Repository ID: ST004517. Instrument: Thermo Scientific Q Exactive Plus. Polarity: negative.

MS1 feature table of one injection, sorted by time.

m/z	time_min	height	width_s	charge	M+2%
87.0088	0.13	1.5e5	3	-	-
88.9881	0.13	7.4e5	3	-	-
88.9881	0.15	7.6e5	2	-	-
116.9285	0.15	2.2e5	4	-	-
87.0087	0.16	1.6e5	7	-	-
101.0244	0.25	2.5e5	2	-	-
117.0194	0.30	1.4e5	6	-	-
101.0244	0.31	2.6e5	6	-	-
96.9696	0.31	2.1e5	26	-	-
87.0088	0.35	1.5e5	7	-	-
121.0295	0.40	2.0e5	32	-	-
101.0244	0.44	2.6e5	10	-	-
89.0245	0.46	9.0e5	7	-	-
273.1935	0.61	2.3e5	3	1	-
402.2359	0.61	1.1e5	3	1	-
192.9589	0.62	4.7e5	2	-	-
209.9492	0.62	4.0e5	2	1	-
282.1573	0.63	2.5e5	3	-	-
304.9089	0.63	1.5e5	5	-	-
275.9062	0.63	1.1e5	4	-	-
615.9008	0.65	1.1e6	2	-	-
729.8812	0.65	7.6e5	3	-	-
844.9089	0.65	4.7e5	2	1	-
730.3805	0.65	3.1e5	2	-	-
672.8899	0.65	2.9e5	2	2	-
958.8792	0.65	2.8e5	2	1	58
731.3800	0.65	2.6e5	2	-	-
558.9101	0.65	2.5e5	3	-	-
262.9303	0.65	2.3e5	4	-	-
403.9297	0.65	2.2e5	4	1	-
787.3939	0.65	2.1e5	2	2	-
788.8929	0.65	1.8e5	2	1	-
672.3902	0.65	1.5e5	2	-	-
844.4103	0.65	1.5e5	3	-	-
428.9167	0.65	1.1e5	3	-	-
264.9276	0.65	1.1e5	4	-	-
148.9496	0.65	1.0e5	4	-	-
174.9561	0.66	1.2e6	4	-	-
474.9224	0.66	1.1e6	3	1	22
473.9258	0.66	1.1e6	3	-	-
402.9168	0.66	1.1e6	3	-	-
586.9054	0.66	9.8e5	2	-	-
276.9540	0.66	9.5e5	3	-	-
730.8795	0.66	9.4e5	2	1	50
588.9033	0.66	9.1e5	4	1	32
587.9062	0.66	8.2e5	2	-	-
728.8802	0.66	7.3e5	2	-	-
358.9444	0.66	5.4e5	3	1	46
516.8972	0.66	5.3e5	2	-	-
131.9844	0.66	5.0e5	4	1	-
843.9103	0.66	3.7e5	2	-	-
404.9144	0.66	3.0e5	2	-	-
102.9887	0.66	2.9e5	4	1	-
702.8848	0.66	2.7e5	2	1	-
312.9031	0.66	2.6e5	4	1	83
518.8947	0.66	2.3e5	2	-	-
674.8886	0.66	2.0e5	5	-	-
842.9098	0.66	2.0e5	3	-	-
560.9086	0.66	1.9e5	2	1	-
86.9937	0.66	1.8e5	4	-	-
559.9109	0.66	1.8e5	2	-	-
700.8852	0.66	1.7e5	3	-	-
540.8988	0.66	1.7e5	2	-	-
426.9182	0.66	1.7e5	2	-	-
156.9630	0.66	1.7e5	4	-	-
701.8866	0.66	1.6e5	3	-	-
97.4396	0.66	1.6e5	3	-	-
284.9082	0.66	1.4e5	4	-	-
542.8972	0.66	1.3e5	2	-	-
426.8835	0.66	1.3e5	3	1	68
162.9804	0.66	1.2e5	3	-	-
541.9001	0.66	1.1e5	2	-	-
175.9688	0.68	8.9e5	6	-	-
273.1570	0.69	1.1e6	3	-	-
232.1304	0.69	1.0e6	3	-	-
246.1461	0.69	8.5e5	3	-	-
211.0839	0.69	7.5e5	2	-	-
259.1413	0.69	7.3e5	4	-	-
307.1513	0.69	5.9e5	3	-	-
260.1255	0.69	5.3e5	2	-	-
230.1260	0.69	5.1e5	2	-	-
225.0995	0.70	6.6e5	3	-	-
228.9637	0.70	6.3e5	5	-	-
241.0933	0.70	6.0e5	6	-	-
255.1101	0.70	3.4e5	3	-	-
233.1507	0.70	3.1e5	3	-	-
317.1469	0.70	2.7e5	7	-	-
282.1208	0.70	2.4e5	3	-	-
98.9643	0.72	5.6e5	3	-	-
96.9622	0.72	3.6e5	2	-	-
173.1045	0.73	5.2e5	4	-	-
238.0239	0.73	3.6e5	3	-	-
130.9578	0.74	7.7e5	2	-	-
284.1246	0.74	7.2e5	5	-	-
93.0458	0.74	1.9e5	3	-	-
97.4394	0.74	1.6e5	3	-	-
219.0624	0.77	1.1e6	3	-	-
170.9023	0.77	1.1e6	3	-	-
157.0619	0.77	1.1e6	2	-	-
243.9569	0.77	8.7e5	3	-	-
303.1201	0.77	8.0e5	6	-	-
284.0990	0.77	7.8e5	4	-	-
334.1259	0.77	7.7e5	6	-	-
161.0569	0.77	7.3e5	3	-	-
246.0735	0.77	6.5e5	3	-	-
191.0675	0.77	6.0e5	4	-	-
232.9027	0.77	5.9e5	3	-	-
218.0784	0.77	3.0e5	3	-	-
198.9181	0.77	2.7e5	3	-	-
98.9739	0.77	2.2e5	4	-	-
326.1095	0.78	1.2e6	5	-	-
246.1097	0.78	1.2e6	2	-	-
176.9360	0.78	1.1e6	5	-	-
466.1237	0.78	1.1e6	2	-	-
266.9680	0.78	9.7e5	3	-	-
340.0320	0.78	9.6e5	2	-	-
155.0021	0.78	9.4e5	5	-	-
168.9440	0.78	8.2e5	3	-	-
231.0093	0.78	7.9e5	3	-	-
208.9624	0.78	7.0e5	3	-	-
164.0388	0.78	6.8e5	3	-	-
276.0837	0.78	6.6e5	3	-	-
453.1012	0.78	5.8e5	3	-	-
294.0835	0.78	5.6e5	6	-	-
354.1520	0.78	5.0e5	3	-	-
253.0568	0.78	4.3e5	5	-	-
168.9813	0.78	3.7e5	6	-	-
827.2477	0.78	3.6e5	4	-	-
152.9958	0.78	2.4e5	4	-	-
333.0597	0.78	2.3e5	4	-	-
549.0709	0.78	1.7e5	5	-	-
566.1669	0.79	1.2e6	2	-	-
181.0719	0.79	1.2e6	3	-	-
143.0350	0.79	1.1e6	5	-	-
373.0990	0.79	1.1e6	3	-	-
291.0125	0.79	1.1e6	4	-	-
252.9914	0.79	1.0e6	3	-	-
449.1068	0.79	9.2e5	4	-	-
231.0457	0.79	9.1e5	2	-	-
535.1517	0.79	8.9e5	3	-	-
362.0495	0.79	7.8e5	3	-	-
291.0031	0.79	6.6e5	5	-	-
488.1624	0.79	6.5e5	4	-	-
355.0884	0.79	6.3e5	8	-	-
209.0303	0.79	5.0e5	5	-	-
337.0544	0.79	4.3e5	3	-	-
328.9683	0.79	4.2e5	3	-	-
312.9849	0.79	4.0e5	3	-	-
349.0905	0.79	3.4e5	4	-	-
268.9653	0.79	2.8e5	3	-	-
243.0183	0.79	2.5e5	5	-	-
387.0788	0.81	1.1e6	3	-	-
601.1390	0.81	9.7e5	3	-	-
406.0654	0.81	9.6e5	2	-	-
170.9969	0.81	9.4e5	3	-	-
176.0388	0.81	9.2e5	3	-	-
626.1702	0.81	8.9e5	4	-	-
347.0751	0.81	8.8e5	4	-	-
416.1413	0.81	8.6e5	5	-	-
290.0994	0.81	8.4e5	5	-	-
369.0677	0.81	8.1e5	6	-	-
341.1091	0.81	8.1e5	5	-	-
357.1043	0.81	7.1e5	6	-	-
138.9707	0.81	6.5e5	3	-	-
459.1357	0.81	6.1e5	5	-	-
375.1154	0.81	5.6e5	5	-	-
474.1464	0.81	5.3e5	3	-	-
87.0077	0.81	4.7e5	4	-	-
494.1282	0.81	4.3e5	5	-	-
247.0226	0.81	4.3e5	4	-	-
270.0731	0.81	2.2e5	8	-	-
242.0518	0.82	1.2e6	5	-	-
310.0782	0.82	1.1e6	4	-	-
396.1149	0.82	1.1e6	3	-	-
339.1411	0.82	1.0e6	5	-	-
285.1092	0.82	8.8e5	4	-	-
320.0155	0.82	7.9e5	4	-	-
379.0649	0.82	6.3e5	5	-	-
395.1781	0.82	6.2e5	5	-	-
347.1206	0.82	5.4e5	6	-	-
297.0828	0.82	5.1e5	3	-	-
265.0567	0.82	4.9e5	5	-	-
285.0833	0.82	4.8e5	3	-	-
348.1050	0.82	4.7e5	5	-	-
503.1619	0.82	4.7e5	4	-	-
581.1491	0.82	4.4e5	4	-	-
444.1362	0.82	4.1e5	5	-	-
591.1765	0.82	3.7e5	5	-	-
337.0778	0.82	3.2e5	4	-	-
140.0354	0.82	1.8e5	7	-	-
105.0193	0.83	1.1e6	5	-	-
202.0723	0.83	1.1e6	6	-	-
430.1573	0.83	9.4e5	3	-	-
304.1152	0.83	9.4e5	2	-	-
442.1568	0.83	8.6e5	6	-	-
333.0956	0.83	7.8e5	3	-	-
230.1148	0.83	7.2e5	3	-	-
96.0455	0.83	7.1e5	3	-	-
369.1039	0.83	7.1e5	4	-	-
85.0294	0.83	6.2e5	9	-	-
219.0511	0.83	6.1e5	6	-	-
210.0079	0.83	5.9e5	2	-	-
222.0985	0.83	5.6e5	2	-	-
190.0723	0.83	5.5e5	8	-	-
383.0833	0.83	5.4e5	2	-	-
389.1311	0.83	4.9e5	3	-	-
211.0826	0.83	4.6e5	7	-	-
299.0990	0.83	4.2e5	5	-	-
331.1259	0.83	4.1e5	4	-	-
442.1204	0.83	3.2e5	4	-	-
376.1363	0.83	3.1e5	4	-	-
359.1197	0.83	3.1e5	4	-	-
311.0986	0.83	2.7e5	5	-	-
111.0088	0.84	1.3e6	2	-	-
201.0882	0.84	1.2e6	5	-	-
323.0987	0.84	1.2e6	2	-	-
332.1466	0.84	1.2e6	2	-	-
166.0180	0.84	1.2e6	2	-	-
289.0682	0.84	1.2e6	3	-	-
116.0717	0.84	1.1e6	4	-	-
187.0365	0.84	1.0e6	5	-	-
302.1358	0.84	1.0e6	4	-	-
215.1039	0.84	1.0e6	2	-	-
245.0781	0.84	9.8e5	2	-	-
190.0360	0.84	9.7e5	2	-	-
204.0514	0.84	9.5e5	3	-	-
255.0548	0.84	9.4e5	2	-	-
243.0987	0.84	9.3e5	2	-	-
173.0932	0.84	8.9e5	3	-	-
216.0515	0.84	8.7e5	2	-	-
238.0723	0.84	8.5e5	2	-	-
229.0830	0.84	8.4e5	3	-	-
187.0725	0.84	8.2e5	2	-	-
279.0389	0.84	8.1e5	4	-	-
234.0622	0.84	8.0e5	3	-	-
344.0403	0.84	7.9e5	2	-	-
154.0146	0.84	7.6e5	2	-	-
125.0009	0.84	7.5e5	5	-	-
359.1574	0.84	6.9e5	2	-	-
190.0181	0.84	6.9e5	2	-	-
228.0992	0.84	6.8e5	2	-	-
165.0227	0.84	6.7e5	2	-	-
192.0337	0.84	6.7e5	3	-	-
185.0933	0.84	6.6e5	2	-	-
221.0304	0.84	6.5e5	4	-	-
112.0403	0.84	6.4e5	2	-	-
316.1515	0.84	6.4e5	6	-	-
318.1307	0.84	6.3e5	2	-	-
346.1621	0.84	6.3e5	3	-	-
242.1148	0.84	6.1e5	2	-	-
171.0412	0.84	6.0e5	7	-	-
353.0728	0.84	6.0e5	5	-	-
257.0781	0.84	5.9e5	4	-	-
272.0890	0.84	5.9e5	2	-	-
273.0731	0.84	5.6e5	3	-	-
288.1203	0.84	5.4e5	2	-	-
114.0559	0.84	4.9e5	2	-	-
145.0142	0.84	4.8e5	3	-	-
167.0212	0.84	4.8e5	2	-	-
350.1095	0.84	4.8e5	2	-	-
198.0409	0.84	4.7e5	2	-	-
239.0443	0.84	4.7e5	2	-	-
195.0335	0.84	4.7e5	3	-	-
360.1415	0.84	4.7e5	2	-	-
414.1627	0.84	4.6e5	2	-	-
301.1518	0.84	4.5e5	2	-	-
228.0631	0.84	4.1e5	5	-	-
248.0236	0.84	4.0e5	4	-	-
401.1306	0.84	3.7e5	2	-	-
397.1100	0.84	3.5e5	2	-	-
248.0776	0.84	3.2e5	3	-	-
273.1093	0.84	3.1e5	2	-	-
110.0247	0.84	3.1e5	4	-	-
331.1625	0.84	3.0e5	5	-	-
374.1573	0.84	2.7e5	4	-	-
429.1259	0.84	2.4e5	7	-	-
94.0298	0.86	8.0e5	6	-	-
186.0410	0.86	8.0e5	5	-	-
138.0560	0.86	4.7e5	4	-	-
357.0765	0.86	4.1e5	4	-	-
187.0014	0.88	9.8e5	4	-	-
472.1672	0.88	9.4e5	3	-	-
431.1406	0.88	6.9e5	3	-	-
371.1199	0.88	4.4e5	7	-	-
253.0930	0.88	4.1e5	4	-	-
283.1037	0.88	3.3e5	4	-	-
407.1304	0.88	1.3e5	3	-	-
354.1408	0.90	7.8e5	3	-	-
159.0299	0.90	5.2e5	8	-	-
331.1149	0.90	4.6e5	3	-	-
313.1142	0.90	3.3e5	4	-	-
277.1195	0.90	2.6e5	4	-	-
318.1672	0.90	1.7e5	7	-	-
266.9680	0.90	1.4e5	5	-	-
218.9970	0.91	1.2e6	8	-	-
130.0510	0.91	9.4e5	8	-	-
215.1402	0.91	8.1e5	4	-	-
245.0070	0.91	8.0e5	3	-	-
200.0566	0.91	5.1e5	8	-	-
171.0300	0.91	4.3e5	5	-	-
287.0886	0.91	4.0e5	9	-	-
277.0598	0.91	3.7e5	5	-	-
95.0139	0.91	3.5e5	5	-	-
190.9521	0.91	3.2e5	5	-	-
125.0245	0.91	2.8e5	3	-	-
279.0989	0.91	2.2e5	4	-	-
330.1673	0.91	2.0e5	8	-	-
410.1305	0.91	1.9e5	5	-	-
399.1145	0.91	1.5e5	7	-	-
360.1780	0.91	1.4e5	5	-	-
279.0567	0.91	1.3e5	5	-	-
302.1723	0.91	1.2e5	7	-	-
269.0535	0.91	1.1e5	5	-	-
211.0726	0.91	1.1e5	6	-	-
242.0673	0.91	1.1e5	7	-	-
236.9783	0.92	1.1e6	6	-	-
174.9781	0.92	1.0e6	5	-	-
130.0874	0.92	1.0e6	7	-	-
500.1626	0.92	9.6e5	5	1	-
297.0828	0.92	8.6e5	5	1	-
236.9690	0.92	8.1e5	6	-	-
230.0130	0.92	5.4e5	9	-	-
333.0442	0.92	4.3e5	5	-	-
359.1100	0.92	3.8e5	5	-	-
186.0773	0.92	3.8e5	3	-	-
294.9839	0.92	3.5e5	5	-	-
176.9751	0.92	3.2e5	5	-	-
241.0831	0.92	3.0e5	7	-	-
361.0756	0.92	2.8e5	4	-	-
621.1888	0.92	2.6e5	5	-	-
347.0600	0.92	2.5e5	5	-	-
350.0484	0.92	2.2e5	6	-	-
361.0889	0.92	2.1e5	5	-	-
646.2197	0.92	2.0e5	5	-	-
314.9868	0.92	1.9e5	5	-	-
264.0162	0.92	1.7e5	3	-	-
368.1200	0.92	1.7e5	5	-	-
358.1985	0.92	1.7e5	7	-	-
316.9659	0.92	1.6e5	5	-	-
173.0457	0.92	1.5e5	7	-	-
448.1071	0.92	1.5e5	5	-	-
321.0942	0.92	1.4e5	4	-	-
359.0504	0.92	1.4e5	5	-	-
170.0460	0.92	1.4e5	7	-	-
531.1565	0.92	1.4e5	6	-	-
418.0398	0.92	1.0e5	3	-	-
223.0648	0.92	1.0e5	6	-	-
214.9964	0.93	1.2e6	6	-	-
459.1359	0.93	5.8e5	7	-	-
382.1357	0.93	5.5e5	5	-	-
413.0107	0.93	5.3e5	5	-	-
397.0365	0.93	4.7e5	5	-	-
190.0182	0.93	4.6e5	5	-	-
252.9524	0.93	3.9e5	6	-	-
279.0100	0.93	3.7e5	6	-	-
261.0077	0.93	3.4e5	10	-	-
402.0654	0.93	2.7e5	5	-	-
343.0759	0.93	2.5e5	5	-	-
97.4395	0.93	2.5e5	2	-	-
125.0355	0.93	2.4e5	7	-	-
243.0122	0.93	1.9e5	6	-	-
349.0179	0.93	1.8e5	6	-	-
144.0666	0.93	1.8e5	10	-	-
300.9920	0.93	1.5e5	4	-	-
287.0395	0.93	1.3e5	5	-	-
301.0543	0.95	3.4e5	5	-	-
122.0247	0.95	2.3e5	11	-	-
188.0930	0.95	2.0e5	8	-	-
184.0616	0.95	1.2e5	6	-	-
117.1537	0.96	7.5e5	5	-	-
117.0137	0.96	6.0e5	6	-	-
117.0602	0.96	4.5e5	5	-	-
116.8843	0.96	4.0e5	5	-	-
252.9430	0.96	3.0e5	7	-	-
288.9969	0.96	1.8e5	5	-	-
117.3321	0.96	1.8e5	5	-	-
447.2095	0.96	1.8e5	8	-	-
239.9973	0.96	1.5e5	8	-	-
103.0401	0.97	4.6e5	10	-	-
185.0068	0.97	4.4e5	13	-	-
188.0025	0.97	2.0e5	9	-	-
288.9656	0.97	1.5e5	6	-	-
155.0351	0.97	1.4e5	6	-	-
287.9575	0.97	1.1e5	5	-	-
217.9710	0.97	1.0e5	10	-	-
359.0622	0.99	8.3e5	8	1	-
389.0728	0.99	7.9e5	9	1	-
169.0144	0.99	6.2e5	8	1	-
117.0290	0.99	1.7e5	3	-	-
218.0130	1.00	2.9e5	7	-	-
116.9286	1.00	1.9e5	31	-	-
160.0075	1.00	1.2e5	8	-	-
193.0180	1.00	1.1e5	7	-	-
258.1461	1.01	4.8e5	10	-	-
201.9971	1.01	3.0e5	15	-	-
147.0664	1.03	3.7e5	9	-	-
201.1247	1.03	3.6e5	7	1	-
164.0719	1.04	8.9e5	8	-	-
216.9443	1.04	1.3e5	10	-	-
206.9889	1.06	1.2e5	6	-	-
